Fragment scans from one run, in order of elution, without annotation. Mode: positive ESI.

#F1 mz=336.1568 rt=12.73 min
• 55.9210:32
• 56.9110:23
• 59.9211:25
• 68.9150:36
• 71.0460:25
• 80.9970:37
• 82.0201:20
• 91.1130:42
• 101.0720:28
• 102.0120:29
• 109.1021:24
• 120.0560:21
• 123.0280:249
• 124.0871:322
• 132.9461:26
• 136.0961:999
• 137.9141:20
• 139.1741:23
• 140.9960:22
• 142.8291:29
• 148.9901:41
• 150.9631:35
• 161.8171:35
• 162.1920:23
• 165.0200:29
• 172.9560:23
• 178.9601:30
• 237.0690:25
• 242.1300:75
• 293.3380:21
• 294.0700:55
• 294.9650:186
• 295.3500:76
• 301.1840:59
• 318.2110:42
• 319.1890:21

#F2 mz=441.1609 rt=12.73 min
• 56.9780:13
• 68.9650:13
• 85.0321:13
• 89.0810:17
• 99.0110:520
• 102.0170:38
• 106.9911:18
• 114.0690:13
• 115.1010:13
• 119.0960:999
• 120.0021:15
• 121.0250:18
• 123.1031:52
• 127.1340:20
• 133.1590:58
• 135.0581:43
• 137.0071:12
• 139.0320:16
• 141.1591:12
• 152.9900:18
• 175.1170:14
• 181.0830:37
• 184.1121:27
• 185.0961:11
• 202.1251:23
• 203.1620:14
• 223.1220:16
• 230.9840:28
• 245.2371:18
• 254.9641:11
• 267.1291:13
• 352.1371:231
• 395.3551:14
• 412.9601:12
• 423.2120:26
• 426.3610:11

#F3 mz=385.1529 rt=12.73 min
• 56.9590:23
• 70.9670:24
• 83.0691:73
• 91.0270:10
• 101.0911:30
• 119.0100:45
• 120.0551:34
• 121.1110:14
• 161.9761:11
• 175.0800:222
• 223.0860:12
• 224.9280:20
• 225.9180:12
• 227.0130:71
• 231.0280:75
• 241.0650:15
• 275.0710:99
• 301.0081:16
• 331.1211:999
• 331.9330:16

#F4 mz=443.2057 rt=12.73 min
• 56.9570:54
• 71.0660:117
• 81.0611:20
• 97.0910:13
• 111.1370:16
• 119.0301:176
• 120.1141:86
• 121.1411:46
• 130.9460:11
• 133.0520:14
• 139.1261:142
• 149.0500:20
• 167.0450:20
• 185.1490:250
• 203.1591:999
• 203.9710:18
• 205.1951:13
• 221.1350:31
• 222.0180:22
• 239.0031:37
• 240.0670:44
• 315.3470:21
• 391.3070:10

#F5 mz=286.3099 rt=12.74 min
• 54.9820:108
• 57.0160:269
• 69.0830:259
• 80.9481:59
• 83.1121:141
• 84.0250:52
• 85.0751:181
• 86.0890:73
• 88.0380:48
• 95.1250:74
• 97.0940:157
• 99.0201:48
• 106.9940:50
• 109.0580:68
• 111.0840:182
• 112.1190:89
• 120.9960:58
• 123.0610:155
• 124.8810:51
• 135.0630:208
• 137.0710:64
• 142.0261:61
• 144.9550:49
• 152.9901:93
• 155.1760:57
• 161.0530:79
• 171.0750:86
• 173.0270:50
• 191.2030:45
• 200.9760:999
• 216.2480:49
• 218.9080:45
• 226.1011:62
• 251.0871:125
• 268.2371:389
• 268.8160:55

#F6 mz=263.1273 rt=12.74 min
• 54.8961:272
• 56.9381:751
• 58.9520:209
• 68.9960:282
• 80.9760:606
• 83.0190:244
• 93.1011:197
• 95.1180:999
• 97.0020:151
• 107.1281:414
• 109.1210:511
• 110.9660:118
• 113.0410:171
• 118.9010:209
• 121.0730:609
• 123.1150:544
• 133.0670:796
• 135.0150:315
• 137.1160:335
• 143.0320:118
• 146.9800:322
• 149.0060:289
• 158.9950:128
• 161.0121:320
• 162.9380:177
• 163.9920:229
• 165.0380:382
• 171.0861:211
• 175.1181:183
• 189.0570:274
• 203.0761:248
• 207.1970:325
• 217.0710:243
• 221.0871:513
• 227.1091:118
• 244.9940:597

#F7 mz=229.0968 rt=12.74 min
• 54.9090:100
• 56.8910:84
• 66.8930:39
• 69.0380:213
• 71.0071:48
• 81.0211:69
• 83.0251:64
• 88.1040:70
• 88.9990:22
• 93.0100:24
• 95.0571:78
• 99.0660:43
• 100.0670:999
• 101.0620:35
• 104.9790:68
• 108.0390:268
• 109.1170:67
• 111.0831:26
• 114.0970:125
• 115.0380:80
• 119.0260:25
• 121.1250:22
• 123.0400:52
• 129.0160:22
• 131.0930:23
• 133.0630:32
• 137.0840:26
• 142.0770:36
• 145.1030:41
• 146.9050:25
• 150.9200:93
• 155.1590:22
• 159.1330:56
• 173.0921:39
• 183.0031:21
• 201.1741:31

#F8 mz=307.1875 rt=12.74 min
• 56.9440:352
• 58.9891:999
• 69.0321:167
• 81.0500:72
• 85.0530:87
• 93.0170:70
• 95.0390:181
• 97.0781:133
• 99.0130:160
• 107.1050:94
• 108.9970:209
• 119.0930:78
• 120.9451:819
• 123.1100:178
• 134.0781:77
• 135.0480:100
• 146.9770:77
• 149.0860:168
• 151.0070:82
• 161.0640:73
• 162.9870:181
• 165.0770:98
• 166.9770:91
• 173.2250:102
• 177.1061:106
• 188.8321:88
• 193.0601:74
• 197.1631:119
• 201.1470:70
• 213.0410:490
• 219.0980:128
• 233.2141:111
• 247.1570:139
• 261.2140:138
• 271.1520:237
• 289.0640:344

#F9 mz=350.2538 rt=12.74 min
• 55.9520:63
• 57.0220:106
• 70.9821:50
• 74.0510:45
• 81.0611:81
• 82.9881:61
• 84.0111:45
• 94.9501:128
• 98.9881:188
• 105.0351:117
• 115.0010:49
• 123.0601:167
• 133.0341:444
• 142.1330:47
• 143.0720:343
• 146.9820:134
• 148.0130:129
• 149.0690:98
• 150.9291:92
• 160.8431:46
• 171.1060:999
• 184.0961:69
• 191.2260:55
• 202.0470:264
• 205.2220:62
• 209.0201:57
• 216.2140:107
• 218.1260:115
• 249.9630:84
• 262.0941:58
• 263.1190:49
• 286.1950:81
• 304.1281:55
• 315.1680:62
• 332.3710:87
• 333.2050:94

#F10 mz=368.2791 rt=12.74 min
• 55.0480:43
• 58.9090:160
• 59.9600:178
• 70.9501:86
• 80.9541:67
• 83.9880:55
• 85.0091:999
• 100.9581:987
• 103.0390:43
• 109.0480:58
• 117.0780:47
• 123.0051:173
• 132.8881:49
• 135.1020:40
• 159.0451:38
• 161.0450:43
• 163.0001:84
• 165.1330:41
• 166.1320:43
• 167.1251:44
• 174.0880:41
• 179.1281:38
• 189.1010:65
• 198.0081:44
• 226.0700:38
• 227.1170:230
• 245.1121:40
• 273.1500:75
• 306.1111:60
• 308.2820:43
• 309.1551:38
• 322.1930:48
• 326.1691:46
• 333.2921:134
• 350.0670:72
• 351.1480:44

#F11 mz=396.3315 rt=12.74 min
• 56.9931:517
• 58.9320:225
• 68.9560:246
• 82.9960:226
• 85.0630:542
• 86.0490:198
• 88.9920:745
• 95.0880:193
• 96.9461:151
• 101.0051:528
• 105.1261:285
• 121.0080:159
• 122.0350:193
• 123.0500:152
• 124.0450:233
• 133.1380:999
• 136.1200:204
• 142.0670:200
• 180.9710:235
• 183.1050:151
• 189.1540:298
• 193.0450:160
• 203.0530:223
• 213.8771:394
• 224.8841:247
• 233.2120:170
• 238.9820:222
• 239.2840:174
• 300.1400:174
• 301.0441:215
• 301.9380:304
• 311.1940:234
• 351.3170:155
• 378.2050:237
• 379.0960:153
• 379.4590:200

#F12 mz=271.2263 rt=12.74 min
• 56.9330:832
• 57.9770:877
• 59.0611:132
• 66.9730:167
• 68.9980:349
• 71.0340:649
• 81.0930:425
• 83.0560:243
• 83.8801:250
• 85.0080:294
• 88.0141:170
• 89.9810:125
• 95.0541:312
• 97.1060:368
• 100.0900:132
• 104.0230:513
• 107.0150:199
• 121.1071:220
• 123.0550:402
• 125.1150:200
• 135.1560:170
• 141.9980:208
• 143.0190:224
• 157.0161:186
• 161.9781:140
• 174.0320:185
• 189.9760:172
• 195.1370:299
• 198.1231:200
• 211.8540:193
• 212.1740:217
• 230.2711:199
• 237.2300:346
• 244.0850:272
• 254.1530:999
• 255.0980:321

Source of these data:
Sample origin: Homo sapiens
Mass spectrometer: Orbitrap Eclipse
Sample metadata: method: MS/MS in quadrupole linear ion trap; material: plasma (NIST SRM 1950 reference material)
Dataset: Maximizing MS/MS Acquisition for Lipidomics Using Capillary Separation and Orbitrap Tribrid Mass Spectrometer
